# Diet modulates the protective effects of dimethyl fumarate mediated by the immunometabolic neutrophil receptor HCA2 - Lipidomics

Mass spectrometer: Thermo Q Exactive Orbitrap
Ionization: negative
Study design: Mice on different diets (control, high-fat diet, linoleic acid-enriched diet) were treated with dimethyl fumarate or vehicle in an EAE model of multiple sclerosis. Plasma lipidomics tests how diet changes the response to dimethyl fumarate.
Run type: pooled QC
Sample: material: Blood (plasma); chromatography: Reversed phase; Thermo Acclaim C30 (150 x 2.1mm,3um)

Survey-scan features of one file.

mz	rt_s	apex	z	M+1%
578.867	74	3.3e5	-	-
616.769	74	2.9e5	-	-
586.809	74	2.1e5	-	-
538.753	76	3.8e5	-	-
574.784	76	3.8e5	-	-
478.708	76	3.8e5	-	-
626.797	76	3.6e5	-	-
584.813	76	3.4e5	-	-
552.774	76	3.1e5	-	-
526.854	76	3.1e5	-	-
508.793	76	3.0e5	-	-
1387.742	76	2.9e5	-	-
490.733	76	2.6e5	-	-
570.836	76	2.6e5	-	-
518.823	76	2.5e5	-	-
652.801	76	2.3e5	-	-
1432.776	76	2.2e5	-	-
650.715	76	2.1e5	-	-
288.858	76	1.1e5	-	-
516.825	77	2.7e5	-	-
572.243	82	2.3e5	-	-
696.017	85	3.2e5	-	-
348.998	85	1.7e5	-	-
352.996	88	3.8e5	-	-
292.079	88	3.3e5	-	-
298.009	88	2.7e5	-	-
353.010	88	2.1e5	-	-
496.274	88	2.0e5	-	-
687.070	90	3.8e5	-	-
649.120	90	3.7e5	-	-
1032.075	90	3.6e5	1	48
703.039	90	2.6e5	-	-
709.053	90	2.1e5	-	-
436.977	90	1.9e5	-	-
343.973	93	3.6e5	-	-
627.138	95	2.8e5	-	-
256.015	95	2.5e5	-	-
404.015	95	2.4e5	-	-
268.163	95	1.7e5	-	-
367.020	97	3.8e5	-	-
1048.042	97	3.0e5	-	-
972.143	97	2.7e5	-	-
346.055	97	1.6e5	-	-
497.167	98	2.6e5	-	-
1016.107	98	1.5e5	-	-
309.170	98	1.5e5	-	-
405.264	98	1.1e5	-	-
1003.070	100	2.6e5	1	77
309.040	100	2.6e5	-	-
1063.004	100	2.2e5	-	-
395.243	100	1.7e5	-	-
340.000	100	9.4e4	-	-
1069.016	102	1.9e5	-	-
293.176	102	1.7e5	-	-
1019.040	102	1.6e5	-	-
313.238	102	1.0e5	-	-
1025.052	104	3.4e5	1	62
1041.023	104	2.2e5	1	41
1084.986	104	2.2e5	1	41
418.999	104	8.7e4	-	-
1093.940	105	7.5e4	-	-
315.032	105	4.9e4	-	-
718.001	106	1.8e5	-	-
1053.987	106	8.6e4	-	-
1057.991	106	8.5e4	-	-
583.256	106	6.1e4	-	-
687.002	108	9.3e4	-	-
1392.036	108	9.0e4	-	-
373.002	108	8.6e4	-	-
1047.035	109	2.8e5	-	-
424.246	109	1.5e5	-	-
702.032	110	1.5e5	-	-
1090.999	110	9.9e4	-	-
674.006	110	7.4e4	-	-
343.967	110	6.0e4	-	-
1078.968	112	2.1e5	-	-
1100.954	113	1.0e5	1	60
708.984	113	8.4e4	-	-
1075.967	113	7.4e4	-	-
690.002	115	2.5e5	-	-
1055.982	115	2.3e5	1	86
1034.000	115	1.5e5	-	-
733.969	115	1.4e5	-	-
403.065	115	1.2e5	-	-
682.025	116	8.4e4	-	-
283.191	116	8.0e4	-	-
1445.951	116	7.0e4	-	-
298.156	116	6.6e4	-	-
632.133	116	6.0e4	-	-
295.191	116	5.1e4	-	-
277.180	118	2.0e5	-	-
655.146	118	1.2e5	-	-
350.125	118	8.8e4	-	-
773.954	118	8.0e4	-	-
315.050	118	6.1e4	-	-
317.045	118	4.9e4	-	-
724.975	118	4.9e4	-	-
1106.971	118	4.6e4	-	-
776.970	118	4.5e4	-	-
1079.972	119	8.9e4	-	-
1011.149	119	6.5e4	-	-
999.119	119	6.3e4	-	-
1035.005	121	1.3e5	-	-
735.970	121	5.6e4	-	-
757.967	121	3.1e4	-	-
778.966	122	2.3e5	1	31
772.953	122	2.1e5	-	-
377.269	122	1.2e5	-	-
369.005	122	3.0e4	-	-
497.167	123	5.2e4	-	-
795.954	123	3.7e4	-	-
850.931	124	9.4e4	-	-
801.956	124	4.9e4	-	-
309.207	124	4.6e4	-	-
794.940	124	4.2e4	-	-
1077.963	126	2.1e5	-	-
485.068	126	8.5e4	-	-
537.928	126	4.5e4	-	-
436.977	126	4.1e4	-	-
828.948	126	3.6e4	-	-
418.040	129	4.1e4	-	-
610.315	129	3.4e4	-	-
354.993	129	3.1e4	-	-
526.293	130	1.1e5	-	-
851.932	130	4.4e4	-	-
586.314	132	2.2e5	1	39
315.253	132	7.2e4	-	-
840.939	133	1.1e5	-	-
852.920	133	4.5e4	-	-
529.951	133	3.9e4	-	-
285.207	133	3.6e4	-	-
502.959	133	3.5e4	-	-
393.986	133	3.0e4	-	-
597.939	135	3.9e4	-	-
311.159	135	3.6e4	-	-
902.911	135	3.4e4	-	-
678.152	135	3.1e4	-	-
502.293	137	2.4e5	1	22
547.956	137	1.1e5	1	22
379.155	137	7.6e4	-	-
536.298	137	4.3e4	-	-
1179.284	137	3.3e4	-	-
452.278	138	3.8e5	1	18
648.274	138	7.7e4	-	-
811.296	138	5.9e4	-	-
479.969	138	4.0e4	-	-
391.285	140	2.9e5	1	22
580.286	140	8.2e4	-	-
571.973	140	6.3e4	-	-
609.927	140	3.7e4	-	-
521.990	142	7.7e4	-	-
532.019	142	6.7e4	-	-
513.958	142	4.0e4	-	-
511.961	142	3.8e4	-	-
523.989	142	3.7e4	-	-
361.163	142	2.9e4	-	-
421.226	143	1.8e5	-	-
455.316	143	8.8e4	-	-
911.326	145	1.4e5	1	40
680.317	146	2.2e5	-	-
1254.309	146	1.5e5	-	-
606.302	146	1.5e5	-	-
327.232	146	1.4e5	-	-
748.305	146	9.2e4	-	-
397.226	148	3.6e5	-	-
1155.660	148	2.0e5	-	-
556.325	149	2.7e5	-	-
441.252	149	2.2e5	-	-
1057.647	149	2.2e5	-	-
250.144	149	9.8e4	-	-
1265.981	149	7.4e4	-	-
1199.647	152	3.2e5	-	-
524.277	152	3.2e5	1	42
1406.655	152	2.3e5	1	94
1431.662	152	1.8e5	-	-
1082.650	152	1.4e5	-	-
485.278	152	1.2e5	-	-
1023.301	152	1.2e5	-	-
909.309	152	1.0e5	-	-
1243.634	153	3.8e5	1	75
887.326	153	3.6e5	1	72
724.305	153	3.2e5	-	-
602.345	153	2.7e5	-	-
578.301	153	2.4e5	-	-
1311.622	153	1.9e5	-	-
910.315	153	1.2e5	-	-
1650.992	156	3.5e5	-	-
812.510	156	1.7e5	-	-
710.260	156	1.5e5	-	-
1474.644	156	1.5e5	-	-
581.320	156	1.4e5	-	-
844.516	158	3.2e5	-	-
1073.633	158	2.6e5	-	-
608.355	158	2.0e5	-	-
999.302	160	2.6e5	-	-
885.309	160	2.6e5	-	-
1053.614	160	2.3e5	-	-
1077.615	160	2.1e5	-	-
694.288	160	1.9e5	-	-
1167.620	160	1.8e5	-	-
